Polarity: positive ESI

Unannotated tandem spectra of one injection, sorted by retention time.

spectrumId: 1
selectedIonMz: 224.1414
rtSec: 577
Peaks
90.0443 11
91.0548 43
92.0494 9
93.0699 100
94.0814 9
119.0491 17
121.0654 66
135.0433 18
165.0573 76
166.0594 13

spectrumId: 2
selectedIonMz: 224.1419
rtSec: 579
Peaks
91.0553 57
92.0591 16
93.0707 68
107.0488 10
119.0483 13
120.0571 14
121.0641 28
164.0740 12
165.0555 100
166.0602 23

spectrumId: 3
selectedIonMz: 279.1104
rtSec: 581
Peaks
135.9467 31
149.0256 76
153.9536 26
175.9795 20
176.9854 74
177.9924 32
194.9978 31
201.0502 40
203.0056 29
219.0589 100

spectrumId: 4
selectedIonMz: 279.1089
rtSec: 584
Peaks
135.9422 38
149.0254 100
153.9545 32
176.9764 47
176.9868 84
178.9708 29
194.9931 34
219.0568 55
221.0123 27
236.0352 34

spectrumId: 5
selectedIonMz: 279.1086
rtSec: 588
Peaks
149.0264 91
153.9554 44
167.0423 26
176.9857 100
177.9863 28
178.9980 37
183.0338 28
194.9946 34
219.0555 79
220.0563 35

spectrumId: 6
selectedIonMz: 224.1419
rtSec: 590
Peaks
79.0517 10
79.0578 13
91.0551 46
93.0690 54
119.0519 9
121.0645 62
165.0565 100
166.0597 21
166.0723 10
183.9613 10

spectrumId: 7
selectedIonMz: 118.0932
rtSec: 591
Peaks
73.0592 17
97.9816 63
98.0786 51
106.0384 100
111.9836 74
115.0169 34

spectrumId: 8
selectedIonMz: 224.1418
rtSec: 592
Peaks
91.0539 58
91.0680 9
92.0593 13
93.0697 96
103.0552 18
119.0496 12
121.0645 50
163.0443 34
165.0564 100
166.0538 9

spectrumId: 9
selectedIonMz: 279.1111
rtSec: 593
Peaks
121.0290 31
149.0263 89
153.9566 68
173.0522 40
176.9852 100
177.0023 29
179.0007 28
197.0130 26
219.0582 85
279.1116 52

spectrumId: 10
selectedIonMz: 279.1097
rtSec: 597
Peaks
133.0084 15
149.0258 100
150.0298 25
153.9571 19
176.9857 87
178.9753 14
178.9987 22
203.0025 14
219.0581 66
236.0367 25

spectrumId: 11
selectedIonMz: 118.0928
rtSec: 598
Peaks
86.5929 17
87.4969 36
92.2110 17
93.7639 22
95.5108 89
102.0537 64
102.5213 17
103.4394 19
105.8746 36
108.5182 100

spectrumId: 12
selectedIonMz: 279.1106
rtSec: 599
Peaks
121.0292 48
149.0235 100
150.0237 40
154.0775 55
171.0387 51
176.9825 95
177.9881 46
194.9991 32
201.0466 47
219.0636 48

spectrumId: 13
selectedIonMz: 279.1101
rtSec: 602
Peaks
136.9516 15
149.0217 58
153.9569 22
154.0762 16
176.9855 100
176.9956 30
177.9827 32
194.9933 37
202.9997 15
219.0614 28

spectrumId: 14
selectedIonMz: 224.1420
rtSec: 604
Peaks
91.0543 78
92.0589 12
93.0710 58
94.0413 7
94.0770 8
103.0554 11
119.0475 11
121.0679 27
165.0573 100
166.0567 30

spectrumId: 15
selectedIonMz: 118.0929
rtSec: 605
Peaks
75.9369 19
77.9226 23
97.0610 38
102.0460 31
105.0383 100
112.0516 44
113.9647 50
114.0471 37
115.0613 38

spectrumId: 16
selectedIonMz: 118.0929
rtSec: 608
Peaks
88.0419 26
96.0126 31
105.0398 37
106.9832 9
108.9956 29
114.0460 100

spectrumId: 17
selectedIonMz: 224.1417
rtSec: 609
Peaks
79.0569 18
91.0543 64
93.0685 63
93.0878 10
119.0501 35
121.0644 47
165.0562 100
165.0713 15
166.0594 12
222.1498 14

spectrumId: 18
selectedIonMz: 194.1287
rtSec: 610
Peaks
89.0415 11
89.0618 10
105.0695 17
107.0564 30
118.9425 10
135.0446 100
136.0468 13
138.0683 17
167.0001 10
176.0757 14

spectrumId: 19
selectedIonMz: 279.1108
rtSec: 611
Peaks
135.9467 19
148.9902 22
149.0235 100
150.0267 21
176.9847 71
178.9949 18
201.0510 20
203.0009 33
219.0599 43
220.0633 23

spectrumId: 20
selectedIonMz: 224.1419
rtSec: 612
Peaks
79.0551 14
91.0540 58
93.0703 50
94.0763 8
121.0669 19
121.0823 8
163.0354 8
163.0440 9
165.0566 100
166.0516 9

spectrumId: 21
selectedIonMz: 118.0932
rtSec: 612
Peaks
97.0504 100
112.9756 72

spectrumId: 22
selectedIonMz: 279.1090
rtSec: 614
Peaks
128.0629 23
149.0033 28
149.0217 100
149.0292 72
153.0729 21
176.9850 97
177.9886 25
195.0059 21
202.9948 21
219.0574 85

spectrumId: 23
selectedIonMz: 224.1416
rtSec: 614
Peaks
91.0542 62
93.0697 99
96.9388 9
103.0552 18
117.0667 9
119.0482 23
121.0636 78
164.0930 9
165.0560 100
208.9706 9

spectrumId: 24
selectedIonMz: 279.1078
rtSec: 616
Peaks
136.9533 23
149.0257 65
152.0662 18
176.9839 60
179.0007 21
194.9932 17
196.0023 26
201.0443 47
203.0006 22
219.0606 100

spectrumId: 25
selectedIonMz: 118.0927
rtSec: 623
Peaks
100.1130 94
105.0398 100

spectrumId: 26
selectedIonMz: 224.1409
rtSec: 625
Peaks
77.0358 21
91.0554 100
93.0680 94
95.0520 16
119.0484 34
121.0660 79
165.0547 87
165.0576 73
165.0682 39
166.0573 41

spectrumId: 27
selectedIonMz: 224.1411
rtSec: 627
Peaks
91.0580 34
93.0674 35
95.0476 10
118.0393 8
121.0628 27
149.0231 13
163.0459 16
165.0555 100
165.0773 23
166.0586 10

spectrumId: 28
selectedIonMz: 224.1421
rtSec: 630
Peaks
91.0537 60
91.0669 10
93.0699 46
93.0782 24
114.9464 7
116.9723 9
120.0573 9
121.0655 25
165.0562 100
166.0629 10

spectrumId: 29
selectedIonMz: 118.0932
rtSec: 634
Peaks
99.1016 22
108.1024 22
111.9885 100

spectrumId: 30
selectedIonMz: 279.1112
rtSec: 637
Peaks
136.9548 41
149.0247 95
153.9565 100
158.9717 27
158.9850 25
176.9780 53
176.9859 62
200.0042 33
201.0448 51
219.0595 58

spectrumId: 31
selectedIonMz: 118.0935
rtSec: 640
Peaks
95.8822 59
96.0111 35
96.0201 82
96.0396 53
103.0723 100

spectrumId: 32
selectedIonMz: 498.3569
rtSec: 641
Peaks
109.1011 10
173.1167 5
199.1335 100
199.1721 8
200.1401 5
201.1472 5
331.2108 8
375.2492 5
418.8071 5
463.2951 16

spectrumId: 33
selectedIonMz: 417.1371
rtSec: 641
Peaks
148.9876 39
266.0994 51
289.0983 35
295.0834 44
296.0769 42
313.0948 62
345.0826 37
385.0717 37
399.0977 54
417.1389 100

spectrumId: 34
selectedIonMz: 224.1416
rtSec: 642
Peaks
79.0210 9
91.0525 39
91.0628 15
93.0736 38
121.0698 36
122.0814 12
165.0559 100
166.0618 11
206.0867 13
206.9441 7

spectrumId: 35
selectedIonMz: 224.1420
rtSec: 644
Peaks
79.0546 26
91.0551 43
93.0696 70
94.0733 12
110.0985 14
119.0495 22
121.0669 71
121.1050 16
165.0575 100
180.1742 14

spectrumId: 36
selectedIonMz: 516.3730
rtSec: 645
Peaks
199.1337 100
200.1370 33
205.1445 14
331.2040 14
331.3958 12
340.8951 12
463.2882 16
463.3015 21
464.2990 15
496.3329 11

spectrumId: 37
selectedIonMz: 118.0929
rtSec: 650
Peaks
69.9937 17
76.9340 58
88.9419 53
95.0163 100
105.0336 94
107.0561 81
107.9513 89
110.9638 64
113.9622 100

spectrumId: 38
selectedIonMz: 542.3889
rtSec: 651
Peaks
109.1013 7
199.1338 100
199.1648 11
200.1360 10
287.1832 5
331.2098 16
419.2701 4
507.3139 12
508.3316 5
542.3810 5

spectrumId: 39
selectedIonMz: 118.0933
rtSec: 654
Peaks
80.0998 8
97.0519 49
102.0584 36
104.9128 24
105.0375 100
105.0540 62
113.9589 29

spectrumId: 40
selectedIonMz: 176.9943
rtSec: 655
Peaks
89.0589 16
91.0553 36
91.0680 14
115.0564 16
118.9793 18
121.0470 17
135.9219 16
137.0402 100
141.1341 20
149.9858 32

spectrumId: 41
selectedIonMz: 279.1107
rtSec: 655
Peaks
148.9935 28
149.0240 100
153.9565 45
171.0362 22
176.9866 90
178.9858 24
179.0133 25
196.0056 29
202.9996 50
219.0540 38

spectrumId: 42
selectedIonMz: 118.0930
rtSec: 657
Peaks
71.9292 50
74.9384 92
92.1111 19
94.9432 64
107.0165 100

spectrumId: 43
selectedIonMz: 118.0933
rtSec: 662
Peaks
71.9189 8
87.0051 15
97.0097 38
99.9599 26
106.0275 43
107.0149 51
113.9652 100
114.0406 46

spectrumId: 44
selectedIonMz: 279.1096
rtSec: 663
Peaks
95.0035 12
149.0238 100
158.9801 12
176.9857 64
178.9738 17
180.9777 12
201.0462 21
203.0207 19
205.0140 10
219.0586 58

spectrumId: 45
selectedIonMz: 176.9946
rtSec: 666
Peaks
92.8988 27
102.9480 24
130.0786 30
137.0406 100
138.0434 45
144.0588 25
155.0136 24
163.0808 22
164.9865 27
165.9928 23

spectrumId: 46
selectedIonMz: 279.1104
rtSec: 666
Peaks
135.9474 18
136.9545 17
149.0238 100
153.9563 25
176.9836 88
179.0002 15
201.0484 17
202.9993 18
219.0558 37
255.8780 22

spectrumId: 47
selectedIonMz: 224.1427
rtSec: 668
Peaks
91.0551 63
93.0702 62
120.0537 10
121.0636 13
122.0647 13
135.0430 13
135.0513 10
165.0551 100
169.0352 11
224.1463 21

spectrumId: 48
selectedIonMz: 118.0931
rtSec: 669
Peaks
73.0488 20
96.9509 63
105.0399 100
106.9469 97

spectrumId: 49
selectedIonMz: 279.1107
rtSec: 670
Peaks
149.0244 82
149.0317 66
153.9477 23
153.9565 27
173.0522 46
176.9863 100
177.9812 29
187.1074 21
201.0462 24
219.0571 89

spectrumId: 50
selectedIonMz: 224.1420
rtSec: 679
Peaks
77.0399 12
91.0545 64
91.0695 14
92.0577 10
93.0701 67
121.0654 45
132.9754 9
152.9739 9
165.0561 100
166.0606 22

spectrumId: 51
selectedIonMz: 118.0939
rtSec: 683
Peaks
90.9001 32
91.0549 39
102.9589 45
105.0390 100
111.9351 47
111.9675 45

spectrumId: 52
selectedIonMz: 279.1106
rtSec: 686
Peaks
135.9466 21
136.9557 23
149.0244 100
149.0429 19
154.9637 16
176.9825 37
177.9821 37
202.9926 16
219.0582 42
236.0358 22

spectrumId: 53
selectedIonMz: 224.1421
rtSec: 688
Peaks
79.0552 9
91.0538 55
93.0696 41
102.0507 10
103.0545 6
119.0507 15
121.0697 25
149.0241 16
159.9660 5
165.0564 100

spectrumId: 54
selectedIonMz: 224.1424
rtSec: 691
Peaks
91.0538 37
93.0702 62
93.0812 11
112.9561 7
119.0480 23
121.0656 28
140.9504 7
165.0561 100
166.0572 8
178.1293 7

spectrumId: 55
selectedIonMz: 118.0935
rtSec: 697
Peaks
73.0200 18
94.0117 100
106.0164 76
113.9605 76

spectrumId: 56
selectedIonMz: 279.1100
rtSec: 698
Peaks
108.9627 15
149.0230 95
153.9577 20
173.0521 17
176.9856 52
176.9944 33
177.9851 27
179.0005 42
203.0036 15
219.0567 100

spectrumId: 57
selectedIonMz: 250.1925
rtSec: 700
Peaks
91.0578 29
116.9658 28
133.0089 29
183.0106 29
188.9814 29
193.0874 69
214.9434 34
238.2701 29
244.9384 100
246.9369 35

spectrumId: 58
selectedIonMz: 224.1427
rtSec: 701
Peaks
79.0550 20
91.0539 87
93.0699 76
103.0552 25
121.0652 80
148.9634 19
163.0357 19
165.0562 100
165.0873 19
224.1389 39

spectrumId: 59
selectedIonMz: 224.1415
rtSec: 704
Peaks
91.0558 31
92.0594 12
93.0697 48
105.0497 12
119.0488 13
120.0589 19
121.0648 39
148.9588 13
165.0559 100
165.0698 14

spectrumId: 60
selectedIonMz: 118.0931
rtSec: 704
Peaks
72.9363 9
88.9318 13
96.0096 26
99.1351 5
105.0430 11
106.9389 9
107.0213 12
113.0765 11
113.9638 11
118.0901 100

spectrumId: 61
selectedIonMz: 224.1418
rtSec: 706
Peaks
91.0538 39
93.0701 50
119.0502 11
121.0638 37
139.9891 10
165.0560 100
165.0715 21
166.0610 22
195.0877 10
219.9524 8

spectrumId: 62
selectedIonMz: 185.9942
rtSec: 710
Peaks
84.9581 49
114.9541 39
116.9717 64
118.9682 64
133.9782 37
148.9636 100
150.9448 22
159.9622 25
171.9885 22
179.9832 22

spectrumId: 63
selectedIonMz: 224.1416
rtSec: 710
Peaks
79.0548 11
91.0555 51
93.0710 58
121.0665 19
165.0559 100
167.0735 16
169.0316 32
195.0945 21
196.9762 15
198.9894 13

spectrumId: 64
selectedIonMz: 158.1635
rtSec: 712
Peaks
97.0082 27
102.0912 100
114.9809 28
116.9956 27
130.0647 26
134.9794 28
143.9743 28
148.9596 39
149.9853 44
150.0059 26

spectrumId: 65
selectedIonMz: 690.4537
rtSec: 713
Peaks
118.0877 9
183.0834 13
201.0953 100
201.1222 4
202.1000 17
203.0950 9
246.0924 4
628.4189 6
629.4201 4
646.4349 18

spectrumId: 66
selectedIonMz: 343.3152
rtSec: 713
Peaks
158.0742 3
183.1778 5
201.0936 7
240.2330 100
240.2548 11
240.2749 4
241.2353 15
241.2478 6
261.9292 3
317.0241 3

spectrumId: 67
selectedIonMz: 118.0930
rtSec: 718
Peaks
79.9190 28
82.9706 24
95.0028 93
102.0522 100
102.9853 45
108.0404 100
110.9590 76

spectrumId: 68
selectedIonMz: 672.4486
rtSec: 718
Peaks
118.0810 12
143.0273 17
319.1150 16
610.4050 51
610.4315 14
611.4058 30
628.4173 100
629.4091 28
629.4224 23
672.4467 13

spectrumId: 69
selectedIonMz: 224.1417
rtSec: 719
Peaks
91.0542 45
93.0701 26
93.0783 21
109.0755 7
119.0524 7
121.0654 27
163.0402 16
165.0562 100
166.0575 37
178.1261 11

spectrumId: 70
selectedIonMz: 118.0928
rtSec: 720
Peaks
72.9389 56
90.9074 42
96.0367 100
100.0456 70
106.0101 26
113.9605 35
114.0406 67

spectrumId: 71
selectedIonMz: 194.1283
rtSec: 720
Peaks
79.0531 19
105.0683 27
107.0525 83
118.0467 16
133.0641 30
134.0686 16
135.0442 100
135.0626 18
176.0697 23
188.9276 16

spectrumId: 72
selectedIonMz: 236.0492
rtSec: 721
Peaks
92.0553 26
107.9593 27
137.0432 32
151.1875 27
158.0800 28
175.0195 42
176.9852 100
177.9904 29
191.8882 27
196.9296 29

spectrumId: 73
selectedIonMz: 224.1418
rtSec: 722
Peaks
91.0538 30
93.0629 23
93.0708 60
94.0681 9
119.0528 10
121.0646 38
155.9776 8
165.0533 100
166.0500 7
166.0572 12

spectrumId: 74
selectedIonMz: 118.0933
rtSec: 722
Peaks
70.9653 24
96.0097 48
102.0321 100
115.9646 80

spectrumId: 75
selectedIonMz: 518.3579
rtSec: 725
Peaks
184.0642 30
258.9620 48
335.2486 100
335.2644 77
336.2616 36
378.9353 32
403.0114 53
415.2373 93
439.9181 44
478.8643 31

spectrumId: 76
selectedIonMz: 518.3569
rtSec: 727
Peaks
98.9845 38
177.0400 22
310.3760 22
335.2625 100
378.8251 25
415.2281 26
415.7692 22
439.7171 28
496.8748 22
516.3011 24

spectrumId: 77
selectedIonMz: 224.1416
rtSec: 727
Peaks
77.0408 21
91.0539 95
92.0645 17
93.0685 54
103.0577 22
119.0471 26
121.0638 78
163.0396 25
165.0563 100
177.9576 17

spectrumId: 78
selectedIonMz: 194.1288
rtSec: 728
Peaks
79.0551 11
92.9054 14
105.0368 8
105.0715 25
107.0459 41
108.0515 8
133.0662 26
135.0459 100
136.0468 18
148.0251 10

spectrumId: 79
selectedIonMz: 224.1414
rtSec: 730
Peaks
77.0382 15
91.0569 58
93.0700 100
114.9554 15
121.0635 45
147.9908 11
165.0543 84
166.0599 15
177.9546 13
200.9781 11

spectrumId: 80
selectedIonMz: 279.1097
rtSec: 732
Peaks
90.9469 29
149.0242 100
173.0550 40
174.9847 26
176.9860 36
177.9741 26
178.9976 33
201.0499 54
219.0580 54
223.0681 26

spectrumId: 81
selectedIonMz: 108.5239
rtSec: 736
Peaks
77.8984 30
87.0023 100
87.0237 55

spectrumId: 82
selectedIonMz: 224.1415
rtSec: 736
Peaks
91.0557 68
93.0696 100
93.0811 22
120.0600 17
121.0634 49
135.0490 23
163.0363 22
165.0455 23
165.0564 81
166.0594 24

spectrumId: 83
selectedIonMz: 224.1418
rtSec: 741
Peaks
91.0540 56
93.0696 96
103.0542 18
119.0469 19
121.0659 19
155.9736 16
165.0562 100
166.0587 16
186.9408 16
224.1441 17

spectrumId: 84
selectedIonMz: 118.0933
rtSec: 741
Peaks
71.8812 23
73.2924 23
100.5516 62
115.9663 100

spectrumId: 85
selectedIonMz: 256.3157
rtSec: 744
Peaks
144.1788 100
163.0418 20
174.9937 22
176.9853 74
204.0607 20
233.9187 21
235.8966 39
251.9027 29
251.9162 33
253.9121 29

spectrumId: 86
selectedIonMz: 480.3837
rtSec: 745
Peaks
206.1038 72
210.9238 74
247.2305 46
384.3195 68
386.8975 45
434.2010 60
441.8823 57
462.3446 100
462.3553 95
480.3898 51

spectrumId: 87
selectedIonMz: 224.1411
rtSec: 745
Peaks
91.0547 76
91.0728 13
93.0692 35
119.0484 19
121.0674 38
122.0705 11
132.9614 10
149.0255 44
165.0536 100
177.9616 14

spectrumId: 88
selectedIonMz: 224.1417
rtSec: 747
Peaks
91.0543 68
93.0704 73
119.0611 10
121.0654 36
121.0745 12
149.0246 100
150.0308 27
165.0563 55
177.0136 10
187.9665 14

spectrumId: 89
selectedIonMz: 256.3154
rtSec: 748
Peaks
106.9722 25
161.1318 25
165.0731 24
180.1784 24
186.9364 43
194.9860 35
232.9749 34
233.9000 39
250.9497 36
251.9093 100

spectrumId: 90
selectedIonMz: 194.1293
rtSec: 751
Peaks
103.0529 21
105.0755 29
107.0492 95
109.0333 29
133.0636 60
135.0449 100
136.0485 27
137.0221 26
165.0167 41
165.0256 29

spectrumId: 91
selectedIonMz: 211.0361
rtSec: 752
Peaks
95.0850 35
122.1020 40
151.0332 45
165.0235 43
192.1024 36
193.0146 100
195.1211 61
198.9584 39
205.0832 41
209.1655 36

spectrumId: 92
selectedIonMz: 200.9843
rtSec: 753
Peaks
84.9611 100
105.9818 23
113.9643 44
114.9498 21
132.9577 38
134.9599 21
135.0630 19
138.0486 22
156.9485 19
196.9726 22

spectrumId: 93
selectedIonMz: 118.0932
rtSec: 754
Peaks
75.9302 61
92.0274 43
104.9599 29
113.9646 100

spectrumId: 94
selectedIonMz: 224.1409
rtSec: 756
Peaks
91.0554 84
93.0707 100
107.0515 16
116.9741 16
119.0503 38
121.0652 67
132.9588 18
165.0560 72
165.0714 18
166.0595 44

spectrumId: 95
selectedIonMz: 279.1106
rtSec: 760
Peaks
149.0222 100
153.9567 33
154.0743 20
167.0391 21
173.0498 33
176.9834 42
195.9936 22
202.0516 23
219.0598 44
220.9081 23

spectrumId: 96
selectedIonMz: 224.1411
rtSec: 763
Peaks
79.0524 18
91.0540 56
92.0620 20
93.0690 73
103.0515 15
116.9713 18
121.0668 74
155.9746 13
165.0556 100
200.9736 25

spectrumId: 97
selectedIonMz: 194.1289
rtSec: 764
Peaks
105.0690 15
107.0504 69
107.0837 13
120.9443 10
133.0653 30
134.0688 12
135.0464 100
136.0498 21
172.9938 9
192.1339 12

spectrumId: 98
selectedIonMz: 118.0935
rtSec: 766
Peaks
72.9377 71
84.9329 73
86.0937 85
90.9542 49
100.1253 46
102.0554 80
104.9176 41
112.9675 68
114.0439 100

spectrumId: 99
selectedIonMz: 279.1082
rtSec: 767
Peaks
114.9573 39
131.9735 37
149.0293 89
153.9559 49
177.9833 35
183.0396 52
201.0506 48
219.0586 100
220.0661 45
243.0926 38

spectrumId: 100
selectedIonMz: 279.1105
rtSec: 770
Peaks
129.0689 18
135.9397 18
149.0231 72
153.0700 23
171.0355 50
176.9843 48
179.0002 31
203.0015 24
219.0546 100
255.9178 23

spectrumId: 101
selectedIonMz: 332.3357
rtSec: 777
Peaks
133.9268 43
147.0694 45
199.8762 58
228.8918 55
236.8792 60
250.9633 92
268.9096 78
286.8807 100
288.8753 67
296.3009 72

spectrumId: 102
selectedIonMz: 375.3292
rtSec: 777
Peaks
125.1298 62
157.1013 100
182.1064 85
182.1157 92
220.1227 72
250.1758 93
258.9772 68
304.8229 88
332.9769 63
352.8777 90

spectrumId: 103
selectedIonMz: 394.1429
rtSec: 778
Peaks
135.9700 50
152.9848 29
181.1022 33
224.1565 31
283.9966 42
333.2564 43
347.8923 76
348.9257 46
349.8427 38
375.3094 100

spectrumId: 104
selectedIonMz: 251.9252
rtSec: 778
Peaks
105.0682 27
106.9469 26
121.0959 24
131.0582 24
133.9745 100
155.9910 25
188.9309 33
191.0621 27
193.0889 38
209.9559 39

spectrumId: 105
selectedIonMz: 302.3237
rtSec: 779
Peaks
95.0854 9
109.1033 13
221.8914 10
226.8911 11
253.9074 17
254.2881 17
266.2878 11
284.2976 100
285.2995 36
300.2885 10

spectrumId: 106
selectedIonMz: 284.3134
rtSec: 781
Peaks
148.9634 39
233.9020 50
236.8876 61
246.8994 60
254.9252 46
256.9066 42
259.8930 45
261.8978 79
262.8840 44
279.9069 100

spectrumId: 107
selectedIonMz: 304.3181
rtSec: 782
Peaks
91.0533 100
113.0595 79
212.2395 68
213.2420 23
240.8788 17
253.9111 20
256.9091 20
273.8993 17
279.9060 20
284.3035 31

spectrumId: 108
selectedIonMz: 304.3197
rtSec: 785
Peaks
91.0533 87
113.0605 70
165.0172 25
167.8923 21
193.0149 22
212.2409 100
248.8881 28
251.9077 30
270.9148 21
279.9036 30

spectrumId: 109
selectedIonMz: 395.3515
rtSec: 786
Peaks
228.8981 45
256.9142 51
333.8510 44
334.8555 33
347.8865 35
349.9145 41
351.8711 35
354.8573 34
367.1996 100
370.9088 33

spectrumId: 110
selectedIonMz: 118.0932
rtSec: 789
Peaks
105.0556 88
115.9647 100

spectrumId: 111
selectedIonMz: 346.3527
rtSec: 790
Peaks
282.8740 6
284.3076 7
292.2977 5
298.3152 12
310.3121 77
310.3298 20
311.3219 11
328.3222 100
328.3592 7
329.3288 17

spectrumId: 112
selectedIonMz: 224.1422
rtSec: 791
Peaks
91.0544 69
93.0704 73
103.0517 16
119.0440 26
121.0675 23
121.0762 20
155.9750 16
165.0554 100
165.0752 32
166.0576 23

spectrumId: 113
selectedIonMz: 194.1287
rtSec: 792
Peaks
77.0374 12
95.0493 39
105.0690 27
107.0486 64
108.0515 16
133.0646 35
134.0712 18
135.0475 100
149.0587 14
167.0713 47

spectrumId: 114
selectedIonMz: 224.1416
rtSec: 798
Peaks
91.0538 45
91.0651 17
93.0704 44
94.0726 11
116.9773 11
121.0653 40
148.9709 11
155.9761 13
161.9672 21
165.0550 100

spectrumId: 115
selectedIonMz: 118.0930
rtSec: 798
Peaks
71.8851 15
75.9129 20
86.0965 59
88.0061 95
104.9050 32
105.0117 37
106.0133 100
113.9688 66
114.0407 88

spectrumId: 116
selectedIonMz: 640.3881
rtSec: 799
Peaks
140.0740 20
188.0943 100
189.0918 21
337.2751 84
556.3167 74
604.3301 30
605.3307 27
622.3287 43
622.3745 22
623.3226 28

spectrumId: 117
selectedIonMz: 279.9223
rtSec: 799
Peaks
121.0323 20
149.0230 100
152.0629 23
154.0743 15
171.0308 36
176.9907 29
201.0510 45
214.9327 22
219.0584 84
235.9000 16

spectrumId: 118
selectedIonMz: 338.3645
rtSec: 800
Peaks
133.0920 15
137.0281 16
165.0190 40
193.0143 24
211.0272 20
255.9006 14
305.1387 100
305.1662 21
306.1489 15
323.1508 34
